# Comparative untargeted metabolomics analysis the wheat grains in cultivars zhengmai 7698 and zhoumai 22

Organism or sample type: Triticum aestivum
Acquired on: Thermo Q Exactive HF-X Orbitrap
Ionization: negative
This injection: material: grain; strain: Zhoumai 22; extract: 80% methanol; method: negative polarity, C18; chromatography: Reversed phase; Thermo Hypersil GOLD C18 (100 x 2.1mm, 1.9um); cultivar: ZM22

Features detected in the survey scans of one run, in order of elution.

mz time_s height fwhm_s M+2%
789.3538 482 1.4e6 5 -
265.1651 482 1.3e6 4 -
391.2855 483 5.1e6 5 -
459.2734 483 1.7e6 6 -
446.9060 485 6.6e6 137 -
158.9777 485 3.6e6 185 -
257.2122 485 1.4e6 4 -
500.2341 485 7.0e6 4 -
112.9873 485 1.4e6 4 -
439.2854 486 3.4e6 4 -
401.1922 486 2.1e6 5 -
469.1795 486 1.7e6 4 -
837.4905 488 2.6e6 55 -
417.2285 488 1.8e6 9 -
220.1465 489 1.9e6 4 -
407.2028 489 4.6e6 4 -
475.1903 489 3.0e6 4 -
543.1780 489 2.5e6 4 -
399.2863 489 1.5e6 5 -
285.2436 490 8.0e6 11 -
353.2310 490 2.3e6 11 -
747.4126 490 2.2e6 5 -
611.1654 490 1.4e6 4 -
431.2439 491 7.8e6 4 -
399.2177 491 5.1e6 5 -
499.2316 491 3.2e6 4 -
619.4220 491 2.7e6 21 13
521.2135 491 1.5e6 5 -
589.2010 491 1.4e6 4 -
269.2123 491 6.2e6 5 -
337.1997 491 1.8e6 5 -
789.3536 492 4.5e6 5 11
397.1353 492 2.9e6 5 -
431.2030 492 2.2e6 6 -
317.2100 492 1.8e6 12 -
857.3408 492 1.7e6 5 -
391.2604 493 3.1e6 4 -
499.1906 493 1.5e6 6 -
311.1844 494 6.9e6 4 -
518.2525 494 1.3e6 4 -
277.1445 495 4.6e6 5 -
374.9066 495 2.2e6 61 -
345.1319 495 2.5e6 4 -
116.9274 497 4.7e6 83 -
339.2540 497 1.9e6 4 -
601.3232 498 2.3e6 4 -
647.3291 498 2.0e6 6 -
705.1688 499 3.8e6 6 -
593.2738 499 2.7e6 6 -
773.1564 499 2.5e6 6 -
841.1436 499 2.0e6 6 -
685.4627 499 1.9e6 4 -
753.4527 499 1.6e6 3 -
459.2754 499 6.8e6 4 -
637.1812 499 5.6e6 5 -
399.2176 499 5.3e6 5 -
617.4768 499 4.5e6 4 -
381.1957 499 2.8e6 5 -
427.2015 499 2.7e6 5 -
421.3325 499 2.7e6 15 -
495.1893 499 2.5e6 5 -
527.2630 499 2.4e6 5 -
563.1766 499 2.1e6 5 -
631.1642 499 2.0e6 6 -
355.2021 500 2.6e6 5 36
513.3062 500 1.3e6 5 -
377.1616 502 3.8e6 5 -
225.0073 503 1.3e6 6 -
527.2863 504 2.5e6 4 -
342.2648 504 3.5e6 4 -
811.3977 504 2.6e6 8 14
765.3921 504 2.4e6 11 -
512.2993 504 1.4e6 5 -
505.2574 505 7.4e6 5 5
573.2449 505 1.5e6 5 -
337.1996 506 3.2e6 5 -
424.2470 506 2.8e6 5 -
379.1560 506 2.3e6 8 -
698.2907 506 1.3e6 5 -
269.2122 507 8.3e6 5 -
502.2941 507 5.5e6 5 -
630.3030 507 2.1e6 6 -
577.2690 507 1.8e6 6 -
518.2524 507 7.2e6 5 -
540.2345 507 2.6e6 5 -
608.2224 507 1.3e6 5 -
542.2503 508 9.7e6 5 6
223.0280 508 7.2e6 5 -
115.9195 508 4.8e6 79 -
239.0594 508 3.6e6 5 -
610.2379 508 3.3e6 5 -
165.0400 508 3.1e6 5 -
649.3446 508 2.5e6 5 -
678.2255 508 2.3e6 6 -
149.0086 508 1.6e6 6 -
746.2129 508 1.5e6 5 -
279.1635 508 2.6e6 5 -
463.2831 510 6.1e6 5 -
509.2885 510 1.5e6 5 -
859.3561 510 5.7e6 5 16
371.2591 510 1.8e6 5 -
813.3505 510 1.6e6 4 -
397.1350 511 9.9e6 5 -
279.2328 511 5.2e6 5 -
415.1458 511 4.2e6 5 -
745.3634 511 3.6e6 5 -
713.3530 511 2.9e6 5 31
284.2231 511 1.6e6 5 -
271.2279 511 9.1e6 5 -
513.3068 511 5.4e6 5 -
339.2152 511 3.2e6 5 -
524.2994 511 3.0e6 6 -
627.3001 511 1.8e6 4 -
374.2912 512 1.6e6 4 -
464.2773 512 1.6e6 4 -
367.2466 512 2.4e6 12 -
267.1578 512 2.1e6 4 -
471.1201 512 1.4e6 5 -
431.2203 513 2.7e6 5 -
249.9637 513 2.2e6 76 -
593.2737 514 8.9e6 5 7
243.1964 514 4.0e6 4 -
323.2591 514 2.0e6 5 -
607.3856 514 1.6e6 4 -
226.9656 514 1.4e6 76 -
421.1880 515 2.3e6 5 -
362.9410 515 1.8e6 133 -
469.2597 515 1.5e6 5 -
718.8560 515 2.3e6 66 -
455.2416 515 2.1e6 5 -
582.8810 516 5.1e6 64 -
275.1688 516 1.7e6 9 -
514.8934 517 6.3e6 136 -
650.8687 517 3.7e6 62 -
293.2123 517 1.8e6 6 -
786.8436 517 1.6e6 62 -
484.3058 517 1.5e6 10 -
294.9534 517 1.4e6 142 -
421.2270 518 1.6e6 5 -
580.2872 518 1.9e6 5 -
299.2591 519 8.7e6 13 -
452.2784 519 7.5e6 5 -
366.2649 519 2.1e6 5 -
806.5837 519 2.1e6 86 -
641.2328 519 1.5e6 5 -
698.2905 520 6.7e6 6 -
766.2779 520 4.3e6 6 -
834.2653 520 3.0e6 5 -
902.2527 520 2.0e6 5 -
311.2592 520 1.8e6 12 -
970.2399 520 1.6e6 7 -
529.3018 520 7.6e6 5 -
664.0660 520 7.5e6 9 -
249.1494 520 6.2e6 5 -
573.2448 520 4.6e6 5 -
597.2890 520 2.2e6 5 -
1376.6717 520 1.4e6 3 -
552.2871 520 1.3e6 5 -
1240.6963 521 4.7e6 4 29
221.7051 521 1.5e6 6 -
568.3061 521 1.5e6 9 -
813.3508 521 5.9e6 5 -
927.3438 521 3.7e6 5 19
781.3395 521 2.0e6 4 -
699.3574 521 1.3e6 4 -
1355.7564 522 6.6e6 4 25
881.3375 522 3.7e6 4 -
949.3247 522 2.5e6 5 -
1377.7423 522 2.3e6 4 42
1308.6849 522 1.8e6 4 -
995.3306 522 1.6e6 5 -
1423.7452 522 1.4e6 4 -
770.5630 522 2.0e6 38 -
803.0722 522 1.5e6 11 -
397.2263 523 9.3e6 5 -
830.5833 523 9.1e6 47 -
461.2636 523 4.7e6 5 -
407.2915 523 3.1e6 4 -
465.2138 523 1.3e6 6 -
431.3166 523 1.3e6 6 -
337.1996 524 4.8e6 4 -
538.3152 524 1.8e6 9 -
529.2514 524 1.5e6 4 -
450.2627 524 5.6e6 5 -
341.1089 525 2.3e6 6 -
121.0283 525 6.6e6 9 -
542.2503 525 3.7e6 5 -
499.2081 525 2.6e6 5 -
511.3427 525 2.1e6 4 -
831.5861 525 2.0e6 49 -
717.3312 525 1.9e6 7 -
550.3154 525 1.6e6 5 -
612.2534 526 8.7e6 5 -
896.5640 526 7.5e6 43 -
680.2409 526 6.5e6 4 -
748.2284 526 4.3e6 4 -
816.2160 526 2.6e6 5 -
884.2038 526 2.0e6 4 -
610.2380 526 1.7e6 5 -
959.5942 526 1.3e6 19 -
1100.5252 526 1.3e6 16 -
534.2369 526 1.3e6 4 -
649.3446 527 8.6e6 6 11
271.2279 527 7.7e6 4 -
321.2199 527 3.0e6 5 -
339.2151 527 2.4e6 5 -
603.3390 527 9.3e6 6 8
441.2527 527 4.2e6 5 -
527.2628 528 3.3e6 5 -
490.2938 528 3.0e6 6 -
408.2755 528 2.6e6 4 -
387.2906 528 1.8e6 8 -
399.2176 528 7.3e6 5 -
459.2753 528 7.0e6 5 -
295.2278 528 4.5e6 6 -
549.2448 528 1.9e6 5 -
365.2308 529 4.6e6 5 -
442.2960 529 1.7e6 5 -
363.2153 529 1.5e6 5 -
433.2185 529 1.4e6 4 -
390.2863 530 4.0e6 5 -
293.2124 530 1.9e6 5 -
280.2362 530 7.8e6 6 -
769.5586 530 6.5e6 48 -
629.3158 530 4.3e6 4 -
699.3817 530 4.0e6 4 -
897.5676 530 3.9e6 44 -
653.3762 530 3.3e6 4 -
551.2995 530 2.3e6 5 37
467.3165 530 1.4e6 5 -
964.5512 531 3.4e6 34 -
306.9191 531 3.1e6 62 -
253.0927 531 2.8e6 5 -
485.2789 531 1.9e6 6 -
784.5128 531 1.7e6 44 -
697.3038 531 1.4e6 4 -
524.2782 531 1.3e6 4 -
121.0283 531 6.7e6 16 -
724.8732 531 6.4e6 39 -
860.8475 531 2.3e6 16 -
442.8941 531 2.0e6 61 -
510.8813 531 1.9e6 14 -
238.9314 531 1.8e6 14 -
306.0766 532 3.1e6 5 -
328.0586 532 1.3e6 5 -
792.8608 532 3.8e6 37 -
526.3152 532 2.2e6 6 -
1032.5388 532 2.1e6 18 -
389.3063 533 4.0e6 4 -
438.2627 533 3.7e6 5 -
317.9512 533 3.3e6 76 -
665.2779 533 1.4e6 5 -
597.2916 534 5.8e6 7 -
478.2947 534 3.8e6 5 -
635.4172 534 3.2e6 14 -
589.9015 534 1.8e6 62 -
500.2788 534 1.7e6 5 -
323.2591 534 1.6e6 8 -
578.8691 534 1.5e6 58 -
366.2649 534 1.7e6 4 -
898.5714 535 1.4e6 30 -
355.3218 536 2.0e6 12 -
731.2643 536 1.3e6 5 -
313.2749 537 4.7e6 15 -
663.2770 537 4.2e6 5 -
972.2554 537 2.9e6 6 -
397.2594 537 1.9e6 4 -
768.2935 537 8.8e6 6 -
1040.2429 537 1.9e6 7 -
1347.9073 537 1.8e6 5 -
1108.2300 537 1.6e6 5 -
534.3023 537 1.6e6 9 -
606.3030 537 1.5e6 9 -
807.5029 537 1.5e6 38 -
1287.6241 537 1.4e6 3 -
836.2805 538 5.5e6 6 -
1083.6631 538 4.2e6 4 23
904.2687 538 3.7e6 6 -
1199.5728 538 2.3e6 5 -
1219.6382 538 1.8e6 4 -
1267.5584 538 1.8e6 5 -
1151.6505 538 1.7e6 4 -
651.4117 538 9.3e6 5 9
975.5459 538 9.2e6 5 17
476.3189 538 6.8e6 7 -
953.5640 538 6.5e6 4 13
1063.5983 538 5.4e6 5 19
534.2368 538 4.5e6 8 -
1259.8542 538 3.8e6 6 31
1131.5848 538 3.2e6 5 -
325.2747 538 3.2e6 6 -
505.2574 538 2.9e6 6 -
606.2374 538 2.3e6 8 -
457.2960 538 2.1e6 5 -
560.2313 538 1.9e6 6 -
221.7015 538 1.8e6 6 -
476.2156 538 1.7e6 8 -
634.2350 538 1.6e6 8 -
536.2346 538 1.4e6 6 -
1043.5329 539 4.0e6 5 -
459.2756 539 3.6e6 4 -
554.3014 539 2.9e6 7 37
1111.5198 539 2.8e6 5 -
196.0373 539 1.8e6 4 -
1020.1770 539 1.8e6 10 -
547.3283 539 1.6e6 4 -
1179.5070 539 1.6e6 5 -
433.2360 539 9.6e6 5 -
816.2159 539 8.2e6 8 -
884.2032 539 4.3e6 10 -
952.1900 539 3.3e6 9 -
628.2189 539 1.9e6 6 -
674.2232 539 1.6e6 8 -
670.2123 539 1.3e6 8 -
610.2377 540 8.1e6 5 -
992.6084 540 7.3e6 4 22
678.2249 540 3.7e6 5 -
481.2570 540 2.8e6 9 -
1080.6604 540 2.5e6 5 -
393.1719 540 2.5e6 9 -
1060.5951 540 2.0e6 3 -
746.2126 540 1.8e6 5 -
235.0820 540 1.5e6 5 -
1019.5352 540 1.4e6 5 -
697.3031 541 4.3e6 5 -
717.5273 541 2.6e6 42 -
835.3560 541 2.4e6 5 -
685.4819 541 2.2e6 31 -
605.3548 541 2.0e6 4 -
1130.6597 541 1.9e6 4 -
477.3219 541 1.7e6 8 -
816.5351 541 1.6e6 3 -
626.2684 541 1.6e6 5 -
583.3111 541 1.5e6 3 -
367.1887 541 7.3e6 4 -
767.3691 541 6.7e6 5 13
257.2121 541 6.5e6 5 -
116.9273 541 5.1e6 33 -
815.5318 541 1.6e6 3 -
1031.6509 541 1.6e6 3 -
1344.9025 541 1.4e6 5 -
299.2014 542 8.6e6 4 -
397.1350 542 6.2e6 5 -
558.2813 542 4.0e6 5 -
809.5096 542 3.6e6 4 -
812.5123 542 2.3e6 5 -
415.1453 542 2.3e6 6 -
476.0968 542 1.8e6 3 -
721.3630 542 1.6e6 5 -
300.9917 542 1.4e6 9 -
792.4472 542 3.8e6 5 -
609.3472 542 1.6e6 4 -
369.2757 543 7.1e6 5 -
429.1537 543 6.0e6 6 -
489.3067 543 3.6e6 4 -
633.1168 543 3.1e6 5 -
255.1965 543 1.8e6 11 -
437.2635 543 1.4e6 4 -
612.3299 543 1.4e6 6 -
443.3010 543 1.3e6 3 -
497.1418 544 6.2e6 6 -
565.1287 544 5.6e6 5 -
643.2482 544 5.1e6 6 -
711.2354 544 3.8e6 5 -
380.2805 544 3.4e6 5 -
725.3973 544 3.4e6 5 -
679.3916 544 2.6e6 5 -
423.1369 544 1.5e6 6 -
413.2098 544 7.7e6 5 -
336.2545 544 4.7e6 4 -
779.2231 544 2.1e6 6 -
557.2730 544 2.0e6 6 -
701.1042 544 1.7e6 6 -
277.2174 544 1.5e6 7 -
481.1969 544 1.4e6 5 -
450.2626 544 1.4e6 4 -
579.2845 545 7.0e6 6 9
404.2418 545 1.4e6 4 -
847.2101 545 1.3e6 6 -
625.3443 545 2.4e6 6 -
884.6082 545 1.5e6 30 -
402.2415 546 6.1e6 6 -
588.2536 546 2.2e6 5 -
656.2408 546 1.5e6 4 -
401.3425 547 2.8e6 8 -
363.2155 547 2.7e6 5 -
579.3389 547 2.7e6 6 -
588.3309 547 2.4e6 5 -
783.4997 547 1.5e6 21 -
115.9195 548 5.9e6 31 -
594.3028 548 2.5e6 5 -
614.3318 548 1.4e6 6 -
407.2029 548 1.4e6 4 -
466.2938 548 9.8e6 5 -
339.2152 548 8.7e6 5 -
501.2238 549 3.8e6 4 -
364.2857 549 1.8e6 5 -
619.2892 549 1.4e6 7 -
591.1932 549 1.3e6 3 -
152.9949 549 1.9e6 13 -
